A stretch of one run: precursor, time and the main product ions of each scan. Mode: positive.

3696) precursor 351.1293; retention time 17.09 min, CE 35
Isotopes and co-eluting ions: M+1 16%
173.1540 / 13
207.9815 / 19
226.0501 / 11
230.9754 / 70
239.2312 / 37
245.0704 / 33
249.0333 / 100
250.1898 / 13
252.2413 / 46
260.9316 / 39
276.8887 / 33
285.2774 / 48
291.3190 / 35
309.1429 / 17
320.2338 / 19
332.6974 / 54
334.2966 / 86
342.1272 / 73

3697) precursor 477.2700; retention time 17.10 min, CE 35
165.0952 / 10
166.0961 / 9
167.1175 / 9
222.1022 / 59
223.1251 / 100
224.1586 / 95
225.1445 / 50
237.1647 / 7
238.2616 / 8
459.2478 / 19
460.2316 / 65

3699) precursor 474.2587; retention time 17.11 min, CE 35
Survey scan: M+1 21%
165.1248 / 9
222.1109 / 100
236.1336 / 8
456.4095 / 9
457.2648 / 21

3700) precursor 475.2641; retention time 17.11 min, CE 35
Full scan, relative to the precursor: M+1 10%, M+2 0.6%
164.9853 / 8
166.0901 / 6
222.1503 / 100
223.1534 / 86
236.1962 / 6
237.2397 / 10
457.3051 / 12
458.3310 / 39

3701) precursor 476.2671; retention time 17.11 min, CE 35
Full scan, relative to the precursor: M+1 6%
165.1244 / 11
166.1216 / 8
167.1510 / 5
222.1568 / 81
223.1503 / 100
224.1744 / 77
236.1905 / 5
237.2300 / 8
238.2624 / 8
293.0558 / 4
294.1960 / 5
295.3429 / 5
458.3993 / 26
459.3701 / 51

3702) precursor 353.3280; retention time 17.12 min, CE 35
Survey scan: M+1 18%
208.2102 / 33
279.2633 / 100
335.3401 / 21

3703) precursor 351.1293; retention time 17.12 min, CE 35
175.1914 / 30
224.8945 / 12
231.1547 / 15
238.9818 / 19
246.0096 / 7
250.9567 / 30
265.2831 / 11
275.0885 / 11
277.2165 / 20
279.1425 / 26
293.1281 / 11
315.2629 / 6
323.1100 / 18
333.0839 / 100
335.3389 / 12

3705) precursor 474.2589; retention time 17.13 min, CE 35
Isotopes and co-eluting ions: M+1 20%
165.1632 / 10
222.1351 / 100
236.2144 / 8
456.4211 / 10
457.2582 / 21

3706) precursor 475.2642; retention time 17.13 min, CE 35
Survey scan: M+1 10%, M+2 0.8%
165.1136 / 13
222.1478 / 100
223.1288 / 92
236.0727 / 11
237.1997 / 10
293.2244 / 6
294.2834 / 5
457.5117 / 20
458.3058 / 36

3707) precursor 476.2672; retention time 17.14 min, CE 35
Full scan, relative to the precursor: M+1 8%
165.0496 / 9
166.0344 / 9
167.1506 / 5
222.1571 / 77
223.1551 / 100
224.1753 / 66
236.1904 / 6
237.2164 / 7
238.2563 / 6
294.1923 / 5
458.2720 / 19
459.2680 / 50

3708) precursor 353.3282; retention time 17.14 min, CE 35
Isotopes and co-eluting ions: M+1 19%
112.1248 / 15
129.1452 / 34
207.2374 / 10
208.2021 / 31
279.2154 / 100
335.3255 / 20
336.3683 / 14

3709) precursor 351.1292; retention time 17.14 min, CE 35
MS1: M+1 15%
129.1549 / 25
156.8329 / 14
240.8198 / 13
242.0941 / 29
261.2178 / 6
277.2543 / 16
279.1624 / 10
280.2153 / 28
302.9746 / 4
305.0006 / 9
309.9245 / 25
322.2180 / 20
333.1159 / 100

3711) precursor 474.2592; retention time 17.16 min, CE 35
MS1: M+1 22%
165.1071 / 8
222.1273 / 100
236.2096 / 8
456.3836 / 9
457.3024 / 19

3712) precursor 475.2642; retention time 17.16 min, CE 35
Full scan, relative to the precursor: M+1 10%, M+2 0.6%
165.1342 / 12
222.1400 / 100
223.1875 / 78
236.2081 / 7
237.2354 / 8
294.2691 / 5
457.2781 / 16
458.3141 / 40

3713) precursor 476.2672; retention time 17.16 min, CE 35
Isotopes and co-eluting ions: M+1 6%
165.1559 / 10
166.0990 / 9
167.1189 / 6
222.1483 / 93
223.1361 / 100
224.1093 / 71
236.1653 / 5
237.1543 / 8
238.1532 / 5
294.3326 / 5
458.3002 / 27
459.2556 / 64

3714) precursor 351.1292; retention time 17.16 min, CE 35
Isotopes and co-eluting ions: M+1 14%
157.1188 / 15
160.1071 / 14
175.0422 / 12
188.8408 / 9
191.2101 / 14
199.1937 / 12
230.7948 / 11
249.1318 / 24
260.2372 / 8
261.1817 / 14
267.1044 / 40
268.1295 / 10
273.1635 / 27
279.2800 / 15
282.9772 / 10
285.3456 / 58
287.9976 / 27
319.2324 / 14
328.9816 / 60
333.0762 / 100
339.9705 / 35
342.1409 / 49

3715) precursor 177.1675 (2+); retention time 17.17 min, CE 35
151.1203 / 17
168.6676 / 100
203.2339 / 24

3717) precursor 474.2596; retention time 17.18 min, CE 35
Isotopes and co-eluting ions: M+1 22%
165.1364 / 8
222.1064 / 100
236.1346 / 6
456.2987 / 9
457.2281 / 24

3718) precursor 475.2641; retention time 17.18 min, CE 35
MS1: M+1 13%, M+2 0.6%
165.1378 / 9
166.1031 / 6
222.1672 / 100
223.1830 / 87
236.1450 / 8
237.1470 / 9
311.3481 / 5
457.2711 / 14
458.2725 / 42

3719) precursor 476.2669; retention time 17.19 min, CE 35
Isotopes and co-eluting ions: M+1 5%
165.1285 / 11
166.1418 / 7
167.1605 / 5
222.1807 / 72
223.1794 / 100
224.1904 / 63
236.2528 / 5
237.2387 / 8
238.2004 / 6
294.2920 / 5
458.3398 / 20
459.2900 / 50

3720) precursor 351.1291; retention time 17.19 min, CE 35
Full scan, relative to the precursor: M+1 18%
152.0434 / 13
156.9908 / 29
186.1490 / 11
193.8674 / 20
201.1658 / 12
206.9177 / 16
219.0403 / 14
229.1829 / 24
234.0410 / 15
235.0311 / 11
236.2302 / 17
248.8145 / 18
271.0412 / 75
283.2361 / 31
290.9337 / 17
297.1066 / 29
304.9103 / 100
315.9491 / 28
320.3487 / 13
321.1570 / 62
323.1236 / 35
333.0064 / 92

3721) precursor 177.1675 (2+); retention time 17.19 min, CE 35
151.2209 / 16
168.6895 / 100
203.2466 / 23

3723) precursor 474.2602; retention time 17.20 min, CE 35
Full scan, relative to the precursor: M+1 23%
165.1565 / 7
222.1415 / 100
236.2231 / 10
456.2687 / 6
457.2245 / 25

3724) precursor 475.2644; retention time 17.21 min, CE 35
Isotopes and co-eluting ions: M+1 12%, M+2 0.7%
165.1560 / 10
166.1249 / 5
222.1530 / 100
223.1571 / 81
236.2235 / 8
237.1646 / 7
457.2836 / 14
458.2658 / 39

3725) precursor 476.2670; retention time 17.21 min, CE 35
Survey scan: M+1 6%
165.1493 / 10
166.1848 / 7
167.1705 / 5
222.1432 / 90
223.1693 / 100
224.1465 / 71
236.1421 / 7
237.1487 / 7
238.0594 / 8
458.2739 / 22
459.3016 / 51

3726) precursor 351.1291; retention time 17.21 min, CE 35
129.1719 / 11
132.1637 / 6
133.0589 / 9
153.0648 / 7
169.2117 / 8
228.2828 / 12
249.1855 / 12
251.2729 / 11
260.8715 / 8
271.1935 / 40
273.1976 / 9
277.2286 / 14
279.2807 / 14
284.7209 / 9
288.9844 / 13
292.8643 / 10
296.3240 / 18
307.3436 / 8
314.7039 / 7
332.3608 / 9
333.1275 / 100
341.6854 / 19

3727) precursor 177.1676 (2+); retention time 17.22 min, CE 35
151.1841 / 16
168.6512 / 100
203.2371 / 24

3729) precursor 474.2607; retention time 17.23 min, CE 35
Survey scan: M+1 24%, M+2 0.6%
165.1835 / 10
222.0947 / 100
236.1056 / 9
456.2487 / 8
457.2990 / 20

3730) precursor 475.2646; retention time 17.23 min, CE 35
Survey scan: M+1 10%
165.1739 / 13
166.0427 / 6
222.1326 / 100
223.1569 / 84
236.1572 / 9
237.2211 / 6
457.1981 / 15
458.2857 / 42

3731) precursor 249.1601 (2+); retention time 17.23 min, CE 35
131.0638 / 18
222.2096 / 4
240.7121 / 100
367.2740 / 21

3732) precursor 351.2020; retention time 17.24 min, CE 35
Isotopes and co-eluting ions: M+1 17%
129.0900 / 16
155.1723 / 35
171.0425 / 10
173.1079 / 10
175.0800 / 8
199.1133 / 9
223.1790 / 10
235.2348 / 23
237.1205 / 9
249.0170 / 8
251.1227 / 8
261.2238 / 12
265.1261 / 11
269.3104 / 11
277.0765 / 15
284.9814 / 49
293.2073 / 15
304.9715 / 15
308.2067 / 12
319.1583 / 18
322.9431 / 19
333.1379 / 100

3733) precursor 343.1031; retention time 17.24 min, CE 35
165.0662 / 27
181.1672 / 13
221.8627 / 16
226.1989 / 34
236.2378 / 15
238.0498 / 48
239.1470 / 22
244.0978 / 53
259.1062 / 27
267.3156 / 37
281.1177 / 22
283.1102 / 13
284.2308 / 20
284.9751 / 33
293.0070 / 25
297.3319 / 29
298.2244 / 29
300.3631 / 25
302.2131 / 12
315.8657 / 15
326.6981 / 100
334.1751 / 56

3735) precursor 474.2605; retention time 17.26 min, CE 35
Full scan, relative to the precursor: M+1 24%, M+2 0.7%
165.0669 / 10
222.0917 / 100
236.1711 / 7
456.3993 / 8
457.2969 / 22

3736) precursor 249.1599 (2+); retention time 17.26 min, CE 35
131.0763 / 17
240.6991 / 100
241.3162 / 5
367.2656 / 19

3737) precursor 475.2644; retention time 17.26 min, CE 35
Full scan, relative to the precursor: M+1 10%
165.1145 / 11
166.2038 / 5
222.1581 / 100
223.1628 / 79
236.2384 / 6
237.1849 / 7
457.3239 / 15
458.3471 / 37

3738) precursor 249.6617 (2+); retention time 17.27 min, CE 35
131.0886 / 14
240.8053 / 100
367.2597 / 17

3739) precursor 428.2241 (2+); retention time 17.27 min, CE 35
240.7161 / 17
249.2077 / 100
367.3963 / 6

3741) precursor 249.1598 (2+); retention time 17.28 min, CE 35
131.1098 / 17
240.7275 / 100
367.2790 / 18

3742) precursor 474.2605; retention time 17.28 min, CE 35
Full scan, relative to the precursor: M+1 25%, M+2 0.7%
165.1190 / 9
222.0724 / 100
236.1769 / 7
293.3304 / 4
456.2656 / 9
457.3306 / 21

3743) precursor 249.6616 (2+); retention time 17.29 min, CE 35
131.0919 / 15
222.1175 / 5
240.7457 / 100
367.2727 / 18

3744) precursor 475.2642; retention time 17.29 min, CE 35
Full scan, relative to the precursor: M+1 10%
165.0939 / 11
166.0869 / 6
222.1364 / 100
223.1604 / 80
236.1931 / 6
237.1617 / 7
457.2992 / 17
458.2511 / 40

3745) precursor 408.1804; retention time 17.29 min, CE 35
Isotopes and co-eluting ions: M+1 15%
162.0149 / 12
262.0452 / 45
279.1018 / 100
333.2464 / 13

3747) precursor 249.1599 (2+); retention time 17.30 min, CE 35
131.1469 / 17
240.7027 / 100
367.2739 / 22

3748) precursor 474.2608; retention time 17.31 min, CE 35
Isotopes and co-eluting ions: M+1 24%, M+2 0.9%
165.1569 / 9
222.1123 / 100
236.1254 / 7
456.2819 / 8
457.2258 / 21

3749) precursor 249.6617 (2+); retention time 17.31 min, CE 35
131.0741 / 17
240.7917 / 100
367.2854 / 19

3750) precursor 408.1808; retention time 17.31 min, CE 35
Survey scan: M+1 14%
162.0609 / 12
261.9938 / 43
279.1189 / 100
333.2474 / 12

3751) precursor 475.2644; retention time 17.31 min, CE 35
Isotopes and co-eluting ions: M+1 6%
165.0832 / 10
166.1104 / 6
222.1437 / 100
223.1097 / 78
236.1516 / 10
237.2015 / 5
457.2805 / 18
458.2974 / 38

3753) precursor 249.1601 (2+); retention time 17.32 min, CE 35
131.1187 / 16
222.1061 / 4
240.6496 / 100
367.3204 / 18

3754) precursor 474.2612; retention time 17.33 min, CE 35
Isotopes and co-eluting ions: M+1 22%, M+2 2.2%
165.0520 / 9
222.1065 / 100
236.1420 / 8
456.2527 / 8
457.2218 / 22

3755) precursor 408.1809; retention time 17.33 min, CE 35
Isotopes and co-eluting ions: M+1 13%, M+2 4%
162.0775 / 15
262.0336 / 43
279.0797 / 100
333.1407 / 12

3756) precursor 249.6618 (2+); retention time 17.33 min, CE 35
131.0803 / 14
240.8107 / 100
367.3178 / 15

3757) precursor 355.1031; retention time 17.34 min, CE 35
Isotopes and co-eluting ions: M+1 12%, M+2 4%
162.9869 / 100
193.1741 / 10
209.2258 / 4
267.2134 / 5
280.3366 / 9
291.1409 / 4
309.1946 / 5
319.0639 / 5
337.2272 / 13
345.9438 / 63
346.7443 / 12

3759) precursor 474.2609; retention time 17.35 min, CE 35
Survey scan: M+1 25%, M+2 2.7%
165.1027 / 8
222.1427 / 100
236.1420 / 7
456.3318 / 7
457.2715 / 22

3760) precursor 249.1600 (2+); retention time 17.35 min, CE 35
131.0908 / 17
240.6758 / 100
367.2708 / 19

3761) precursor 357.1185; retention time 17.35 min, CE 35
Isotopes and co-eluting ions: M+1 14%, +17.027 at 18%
165.0612 / 100
339.1342 / 98

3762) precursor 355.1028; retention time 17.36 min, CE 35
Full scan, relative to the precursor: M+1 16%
129.1744 / 4
163.1038 / 100
193.0903 / 11
209.2417 / 5
259.2949 / 5
280.2730 / 8
291.1323 / 5
309.0363 / 9
309.9871 / 5
319.1617 / 4
336.9980 / 19
345.9795 / 64
346.8532 / 9

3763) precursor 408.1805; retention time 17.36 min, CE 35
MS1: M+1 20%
162.1375 / 14
261.3210 / 11
262.0334 / 39
279.1103 / 100
333.1540 / 13

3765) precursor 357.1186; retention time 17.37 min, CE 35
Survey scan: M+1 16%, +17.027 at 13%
165.1041 / 100
339.0881 / 97

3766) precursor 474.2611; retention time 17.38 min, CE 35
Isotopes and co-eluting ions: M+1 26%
165.1377 / 9
222.1153 / 100
236.2181 / 6
456.2359 / 10
457.3131 / 24

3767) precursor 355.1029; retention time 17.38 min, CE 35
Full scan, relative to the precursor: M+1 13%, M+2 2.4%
112.1021 / 6
130.0431 / 6
163.1595 / 37
193.0466 / 5
209.2604 / 6
229.2766 / 9
273.0196 / 4
280.3243 / 20
281.3206 / 14
301.2883 / 4
309.1035 / 10
310.0415 / 11
336.2105 / 4
337.0371 / 19
346.1618 / 100
346.8507 / 6

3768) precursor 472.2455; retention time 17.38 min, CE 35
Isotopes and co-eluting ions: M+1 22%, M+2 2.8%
222.1166 / 22
293.3096 / 6
310.2652 / 9
383.1856 / 12
397.1508 / 10
401.2662 / 10
454.2244 / 41
455.2218 / 100
456.2553 / 6

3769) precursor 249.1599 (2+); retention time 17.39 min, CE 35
131.0769 / 17
173.0271 / 7
240.7134 / 100
367.2767 / 22

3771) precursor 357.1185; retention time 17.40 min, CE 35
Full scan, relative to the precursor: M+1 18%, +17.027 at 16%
165.1118 / 100
339.1047 / 99

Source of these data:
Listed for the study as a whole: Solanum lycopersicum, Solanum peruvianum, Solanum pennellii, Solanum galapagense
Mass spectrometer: LTQ-FT (Thermo Fisher Scientific)
Sample: tissue: fruit; organism: Solanum pennellii; cultivar: LA0716
Project: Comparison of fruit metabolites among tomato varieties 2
